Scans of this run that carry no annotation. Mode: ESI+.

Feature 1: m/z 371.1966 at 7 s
59.0633:69%
88.1130:12%
101.0578:4%
128.9510:4%
129.0508:4%
147.0695:6%
197.0978:3%
197.1157:3%
206.8579:3%
228.1280:5%
244.9266:10%
259.1939:4%
292.8396:4%
293.0305:9%
326.9409:4%
343.1043:4%
353.2802:6%
371.2015:100%

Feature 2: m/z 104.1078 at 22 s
56.0498:1%
58.0666:41%
59.0732:6%
59.8999:1%
60.0823:59%
104.1058:100%

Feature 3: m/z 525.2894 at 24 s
112.8949:85%
114.8941:85%
202.9700:40%
262.9183:46%
268.8429:35%
270.8216:62%
276.8984:31%
278.9018:100%
284.9689:37%
292.8703:40%
294.8762:44%
329.0314:35%
344.9966:65%
345.0899:31%
426.7661:78%
442.7419:61%
442.8951:33%
442.9186:40%

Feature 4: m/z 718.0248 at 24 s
112.8962:38%
136.9403:28%
201.9333:23%
218.9399:28%
234.9161:70%
268.8317:21%
284.8011:23%
292.8717:61%
294.8753:32%
332.8890:35%
464.7837:25%
464.7932:23%
521.8807:30%
537.8115:35%
586.7982:42%
594.8856:21%
619.8344:100%
718.0181:23%

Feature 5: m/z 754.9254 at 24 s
136.9398:37%
234.9179:69%
278.8975:44%
292.8747:88%
294.8735:98%
296.8747:74%
310.8438:37%
316.9167:53%
332.8939:43%
460.7112:58%
476.8506:57%
558.6771:42%
558.6960:40%
558.8470:58%
574.8331:70%
656.6451:44%
656.8303:100%
656.9000:69%

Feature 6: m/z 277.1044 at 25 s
96.9228:1%
112.8957:38%
136.9406:2%
157.0452:1%
202.9364:1%
277.1040:100%

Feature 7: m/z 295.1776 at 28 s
94.9309:2%
112.8968:9%
114.8927:41%
115.0431:1%
136.9393:11%
138.9382:1%
139.1149:2%
157.0494:4%
158.0534:5%
161.0972:1%
204.0945:4%
212.8419:1%
222.1302:1%
235.0668:1%
250.8671:2%
277.1860:1%
278.1318:4%
295.1782:100%

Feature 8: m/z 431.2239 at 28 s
104.1072:1%
136.9399:10%
234.9170:12%
251.0298:1%
328.1414:1%
329.1446:1%
329.1611:1%
332.8949:12%
342.1747:1%
343.1711:1%
402.1827:1%
403.1869:1%
431.2224:100%

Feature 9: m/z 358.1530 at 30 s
88.1111:1%
119.0821:1%
127.0787:1%
152.0613:1%
191.1532:1%
256.9633:2%
275.1754:1%
276.1094:1%
305.2083:1%
323.1854:1%
323.2082:1%
341.0915:17%
341.1550:4%
341.2107:1%
341.2289:2%
343.2205:1%
358.1524:100%

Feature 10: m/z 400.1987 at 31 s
136.9423:2%
172.9036:1%
269.0905:1%
270.0723:1%
302.1129:1%
302.1375:1%
318.0512:2%
318.1197:10%
323.1834:1%
365.1603:2%
365.2709:2%
382.2511:1%
383.2322:3%
400.1975:100%

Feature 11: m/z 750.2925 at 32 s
364.1183:100%
375.3273:1%
414.2207:1%
425.1336:25%
750.2908:22%

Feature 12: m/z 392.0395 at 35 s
123.0889:2%
149.0219:35%
150.0249:17%
167.0375:4%
169.1160:3%
207.1532:4%
250.1748:7%
279.1591:10%
308.2074:4%
310.1556:9%
350.9784:6%
374.2435:29%
374.2797:5%
375.2428:33%
375.2569:27%
376.2610:100%
377.2811:2%
392.0350:5%

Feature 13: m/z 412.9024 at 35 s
88.1140:100%
176.8819:2%
263.1097:4%
313.1681:4%
315.0855:2%
331.1711:4%
338.1866:4%
350.7484:5%
378.1960:10%
378.2070:18%
396.0850:3%
396.1931:4%
396.2218:61%

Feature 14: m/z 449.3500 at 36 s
74.0987:13%
88.1181:1%
133.0668:1%
134.0699:1%
279.1183:1%
297.1329:1%
297.1395:1%
298.1342:1%
302.1900:1%
318.2968:1%
367.1069:1%
367.1380:1%
375.0938:1%
376.2573:12%
432.2119:2%
449.3486:100%

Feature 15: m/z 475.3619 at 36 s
59.0630:3%
60.0637:1%
83.0867:1%
88.1141:3%
89.1174:1%
100.1133:6%
119.0847:2%
292.2036:1%
302.1854:3%
358.2548:1%
376.2602:55%
377.2673:2%
415.2121:2%
416.2119:2%
440.2102:1%
458.2279:1%
473.8401:2%
475.3633:100%

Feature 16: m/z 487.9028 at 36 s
58.0680:3%
140.1434:6%
275.1845:1%
293.1860:1%
300.2790:44%
317.1063:1%
321.2661:1%
321.2917:2%
347.2856:3%
348.2890:3%
374.3068:2%
376.2601:28%
387.3228:1%
414.2139:5%
414.2386:2%
414.3408:1%
460.4122:29%
487.9031:100%

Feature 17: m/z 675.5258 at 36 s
58.0717:1%
140.1431:3%
263.7328:1%
300.1730:1%
300.2366:2%
300.2771:35%
348.2792:1%
375.0597:1%
376.2572:21%
398.2387:1%
437.1985:2%
460.4116:18%
486.4290:7%
487.9014:51%
488.4103:1%
599.5504:25%
673.3803:2%
675.5267:100%

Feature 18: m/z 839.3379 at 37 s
88.1127:2%
376.2588:1%
425.1335:32%
453.1667:100%
463.3623:47%
464.3664:55%
839.3340:22%

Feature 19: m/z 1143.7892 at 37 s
376.2585:55%
393.2853:100%
751.5084:33%
768.5364:84%
1143.7911:21%

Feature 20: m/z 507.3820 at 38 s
86.1002:4%
132.0825:8%
132.1138:9%
132.1398:56%
140.1487:4%
293.1971:4%
300.2780:58%
347.2816:5%
376.2592:57%
409.1667:6%
409.1850:4%
425.1364:100%
447.0984:6%
447.1348:9%
460.4174:21%
490.3353:12%
490.3589:11%
507.3827:91%

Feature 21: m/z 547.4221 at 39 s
172.1700:15%
172.2053:4%
376.2591:100%
547.4261:52%

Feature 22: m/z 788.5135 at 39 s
374.3178:5%
376.2410:4%
376.2617:24%
393.2787:11%
393.2981:6%
396.2333:22%
398.2361:12%
399.2515:7%
412.2528:6%
413.2104:7%
413.2567:27%
413.3135:15%
414.2172:100%
415.2271:17%
463.3785:10%
603.5297:67%
771.4770:4%
788.5041:13%

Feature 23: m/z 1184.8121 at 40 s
434.3114:100%
809.5617:39%
1184.8165:25%

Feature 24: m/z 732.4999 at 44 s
175.1286:1%
318.3013:100%
357.3321:2%
415.2130:2%
432.2495:2%
453.1660:11%
454.1713:26%
460.4046:2%
600.5479:2%
732.5062:9%

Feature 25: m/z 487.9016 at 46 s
58.0665:2%
140.1429:6%
263.7348:2%
299.3249:2%
300.2777:40%
300.7833:1%
302.1857:1%
321.2756:1%
347.2851:3%
348.2833:5%
373.2962:1%
373.3262:1%
376.2620:15%
460.4137:26%
471.1960:2%
486.3547:1%
486.3991:1%
487.9016:100%

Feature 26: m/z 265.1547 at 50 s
67.0587:1%
91.0529:2%
121.0260:10%
123.0845:1%
125.0915:2%
149.0216:31%
149.0616:6%
149.1306:2%
189.1723:2%
191.0824:2%
205.0900:2%
207.1749:3%
219.1299:4%
219.2116:4%
220.1728:3%
247.1718:2%
247.2123:6%
265.1577:100%

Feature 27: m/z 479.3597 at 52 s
88.1125:13%
102.1351:1%
200.2006:1%
250.2227:1%
252.2294:1%
300.2697:1%
300.7781:1%
341.1783:2%
356.0526:1%
381.1238:1%
381.2630:1%
392.2550:8%
462.2072:1%
479.3591:100%

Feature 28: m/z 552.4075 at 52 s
59.0666:2%
89.0567:3%
135.1178:11%
177.1380:4%
191.1784:9%
195.1224:12%
230.2494:5%
239.1391:2%
239.1497:11%
274.2777:17%
274.2931:3%
283.1791:11%
283.1885:2%
327.2000:5%
454.1764:11%
492.1131:5%
535.3991:2%
552.4066:100%

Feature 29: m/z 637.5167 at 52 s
304.2998:1%
305.2966:4%
351.1359:2%
460.4301:2%
462.4181:2%
487.4214:2%
557.4460:6%
577.3016:3%
577.3379:3%
599.5513:100%
601.5514:31%
637.5126:5%

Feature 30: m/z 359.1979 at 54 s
57.0749:9%
59.0619:13%
222.2233:9%
257.9650:23%
280.2576:10%
285.2431:57%
286.2480:81%
299.1399:10%
299.1619:27%
301.1366:21%
301.1566:10%
302.2814:36%
341.2353:16%
342.0938:92%
342.2450:8%
342.2725:11%
342.3195:13%
359.1981:100%

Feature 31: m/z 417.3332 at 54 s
59.0633:13%
119.0844:22%
120.0884:9%
121.0903:3%
135.0796:4%
151.0917:3%
230.2430:4%
319.2112:4%
320.2853:14%
320.2990:7%
337.3278:4%
357.1595:10%
357.2076:9%
359.1523:4%
399.2813:6%
399.3219:3%
400.2137:6%
417.3343:100%

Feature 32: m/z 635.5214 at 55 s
230.2456:1%
357.1503:1%
357.3294:4%
460.4001:3%
486.4400:1%
597.6591:2%
599.5485:100%
599.6014:2%
618.4083:3%
618.4382:1%
635.5165:9%

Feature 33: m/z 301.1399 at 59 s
58.0674:7%
59.0711:1%
140.1428:7%
141.1474:2%
180.9750:1%
209.1480:2%
210.1558:1%
214.1578:1%
235.1682:2%
236.1671:1%
237.1782:1%
263.7321:1%
264.2311:2%
275.1930:1%
276.1930:1%
283.2572:1%
284.2980:1%
301.1410:100%

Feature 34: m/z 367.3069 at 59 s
88.1137:18%
89.1173:8%
121.0334:2%
135.0800:2%
149.0608:4%
183.1239:3%
197.1479:1%
245.1182:3%
307.1611:2%
321.1704:1%
322.3130:3%
332.2801:2%
349.1781:2%
349.2281:2%
349.2860:4%
350.2940:5%
352.2544:2%
367.3116:100%

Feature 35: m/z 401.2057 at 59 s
59.0627:53%
79.0547:1%
88.1129:34%
89.1174:19%
103.1327:4%
133.0978:2%
240.1344:7%
300.7808:2%
302.2083:1%
319.1223:8%
341.0943:5%
341.1642:5%
365.2424:4%
383.2804:6%
383.2984:1%
384.1984:3%
384.2772:4%
401.2051:100%

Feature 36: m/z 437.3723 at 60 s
256.9656:5%
261.0418:13%
294.2417:3%
357.2336:7%
367.2994:4%
377.1279:37%
377.2657:24%
378.1278:4%
384.3230:10%
385.3183:13%
402.3289:24%
403.3391:9%
419.3567:6%
420.2512:6%
420.3163:4%
420.3414:5%
420.3592:14%
437.3733:100%

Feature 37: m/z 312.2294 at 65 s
81.0680:3%
88.1124:3%
91.0524:3%
98.9822:6%
149.0236:7%
161.0956:2%
191.1132:3%
239.1517:4%
267.1612:4%
267.1750:4%
277.1417:6%
277.2035:3%
277.2246:6%
294.2014:3%
294.2733:21%
295.1896:5%
295.2213:10%
312.2284:100%

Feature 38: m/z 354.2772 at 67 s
59.0635:6%
88.1133:96%
109.1041:2%
123.1166:2%
135.0915:2%
135.1136:3%
140.1429:2%
191.1790:3%
241.2331:2%
253.1505:4%
271.9432:3%
319.2246:3%
319.2609:5%
319.2813:2%
336.2791:3%
337.2283:3%
337.2765:26%
354.2768:100%

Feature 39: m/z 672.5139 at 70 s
274.2736:100%
543.1963:1%
575.4145:2%
590.3350:1%
599.2456:3%
655.3133:14%
672.5158:15%

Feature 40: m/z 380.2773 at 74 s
88.1171:4%
102.1289:100%
149.0182:2%
205.0805:3%
232.0771:2%
233.0762:5%
251.0485:12%
320.2709:2%
338.9677:2%
338.9963:2%
345.1752:3%
345.1885:3%
345.2160:6%
353.2951:7%
363.2561:3%
363.3017:7%
363.3161:3%
363.3395:3%

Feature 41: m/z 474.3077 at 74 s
59.0621:15%
71.0942:3%
85.0297:3%
88.1127:4%
89.0565:4%
119.0898:3%
195.1252:10%
227.1750:5%
311.2669:15%
377.3235:100%
377.3483:12%
394.3474:27%
394.3654:9%
413.2068:11%
431.2329:15%
439.3433:9%
457.2546:20%
457.3607:9%

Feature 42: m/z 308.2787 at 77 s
85.1039:4%
89.0589:13%
133.0899:12%
137.1052:7%
149.0878:6%
151.0960:41%
163.1108:6%
164.1094:8%
199.1500:3%
229.2185:5%
255.2113:13%
266.1085:11%
266.1914:4%
273.2201:6%
291.1451:7%
291.1956:12%
291.2497:100%
308.2767:71%

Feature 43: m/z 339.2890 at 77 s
121.0284:48%
121.0624:13%
149.0606:100%
149.0959:15%
158.9967:19%
161.0969:25%
171.0766:15%
183.0829:16%
189.1271:30%
211.0734:15%
217.1223:28%
239.1135:23%
250.1028:21%
256.9647:23%
267.1331:29%
267.1462:13%
321.1831:36%
321.2784:45%

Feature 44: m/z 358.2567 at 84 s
133.1039:5%
152.0640:5%
153.0591:5%
193.1190:11%
219.1407:6%
221.1178:11%
229.0457:7%
253.1470:12%
256.9629:18%
281.2086:27%
284.2318:9%
285.2398:21%
309.2055:56%
309.2506:6%
317.1726:5%
323.2927:19%
341.0929:100%
341.2899:5%

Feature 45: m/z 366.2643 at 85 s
88.0758:2%
88.1133:100%
133.0845:1%
195.1224:2%
223.1110:1%
279.0974:5%
283.1405:2%
349.2968:10%
366.2643:30%

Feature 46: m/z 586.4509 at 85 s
59.0631:3%
87.0485:3%
89.0676:5%
133.0840:6%
184.0739:57%
308.2427:10%
499.1932:8%
569.3903:3%
586.4425:100%

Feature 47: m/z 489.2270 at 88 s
105.0714:31%
111.0456:1%
119.0500:9%
121.0721:4%
195.1226:2%
196.1255:2%
249.1230:4%
293.1055:16%
341.1298:6%
357.3024:7%
391.3510:3%
392.3471:33%
409.3740:21%
489.2258:100%

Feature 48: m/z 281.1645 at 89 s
57.0753:2%
84.0781:2%
95.0842:2%
121.0267:3%
122.0324:3%
123.0335:1%
123.1163:2%
127.0856:3%
149.0228:47%
150.0258:73%
151.0268:100%
155.0946:1%
205.0820:3%
205.0947:1%
206.0886:10%
207.0909:18%
263.2538:1%
281.1654:22%

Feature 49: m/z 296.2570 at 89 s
121.0287:3%
149.0231:100%
205.0858:17%
279.1595:20%
296.2552:3%

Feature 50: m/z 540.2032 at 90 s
227.1935:2%
437.2166:11%
523.3861:7%
523.4119:7%
540.2082:100%

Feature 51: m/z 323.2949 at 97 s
180.0860:5%
195.0889:5%
207.0700:10%
210.1572:14%
211.1521:7%
223.0886:10%
225.0782:11%
235.0641:8%
235.0864:38%
236.0733:7%
251.0829:50%
252.0890:100%
253.0992:13%
262.9790:9%
287.2236:5%
305.2515:10%
306.2683:9%
308.1524:27%

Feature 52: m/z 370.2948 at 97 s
71.0868:5%
88.1149:6%
121.0650:13%
133.0874:4%
161.0918:4%
165.0863:4%
165.0952:17%
227.1275:100%
231.1379:6%
285.2321:8%
325.2998:5%
335.2952:9%
352.3284:12%
352.3543:11%
353.2099:19%
353.2654:30%
353.3029:15%
353.3446:11%

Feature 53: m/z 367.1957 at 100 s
88.1119:28%
89.0726:1%
89.1142:8%
121.0417:1%
140.1413:2%
149.0221:2%
149.0621:1%
153.0172:1%
231.0663:1%
237.1482:1%
280.0949:1%
280.2674:2%
284.1238:2%
322.3176:2%
335.2600:1%
349.3080:1%
350.2914:1%
367.1935:100%

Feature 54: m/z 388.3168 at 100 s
59.0615:53%
88.1145:18%
129.0550:24%
133.0844:10%
147.0590:21%
149.1353:9%
159.1095:8%
253.2166:7%
259.1932:22%
269.2453:20%
307.2241:10%
328.0846:11%
339.2504:21%
339.2582:14%
353.2635:17%
371.2183:21%
371.2399:31%
371.3190:100%

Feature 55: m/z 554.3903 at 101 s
104.1073:2%
184.0731:11%
413.3142:2%
457.2010:1%
478.3274:4%
478.3446:2%
494.7424:1%
496.3396:100%
518.2497:2%
554.3939:16%

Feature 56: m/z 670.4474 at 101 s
104.1073:3%
184.0720:9%
392.1708:1%
392.3161:4%
463.2371:2%
478.3220:2%
496.3376:75%
496.9719:2%
653.3483:6%
653.3876:6%
670.4499:100%

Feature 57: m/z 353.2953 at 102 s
121.0298:5%
121.0639:3%
135.0787:3%
147.0786:4%
149.0582:15%
161.0938:6%
175.1116:4%
189.1251:9%
203.1386:6%
231.1387:5%
241.1690:4%
255.1360:3%
255.1851:3%
293.1771:19%
323.2534:6%
335.2986:3%
338.2723:10%
353.2940:100%

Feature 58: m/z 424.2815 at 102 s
57.0730:3%
71.0928:2%
85.0269:4%
85.1010:2%
89.0609:5%
98.9837:5%
133.0862:7%
146.1152:1%
155.0083:36%
177.1122:4%
221.1393:2%
235.2470:4%
239.1500:27%
253.2515:7%
389.3047:2%
407.2536:100%
407.3398:57%
424.2829:35%

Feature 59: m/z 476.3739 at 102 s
85.0295:1%
133.0903:1%
135.1185:1%
251.0456:1%
305.1702:1%
313.2729:6%
362.3300:1%
363.1807:1%
364.1816:4%
415.2184:5%
418.3633:1%
420.2332:1%
433.2330:19%
441.3280:1%
459.2768:3%
459.2971:1%
476.3704:100%

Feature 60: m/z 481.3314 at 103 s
266.2551:1%
309.2951:2%
339.2902:13%
340.2925:100%
463.3036:4%

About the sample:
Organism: Mus musculus
Treatment: control diet
Material: dorsal root ganglia
Strain: C57BL/6
Time: 24 weeks of age
Project: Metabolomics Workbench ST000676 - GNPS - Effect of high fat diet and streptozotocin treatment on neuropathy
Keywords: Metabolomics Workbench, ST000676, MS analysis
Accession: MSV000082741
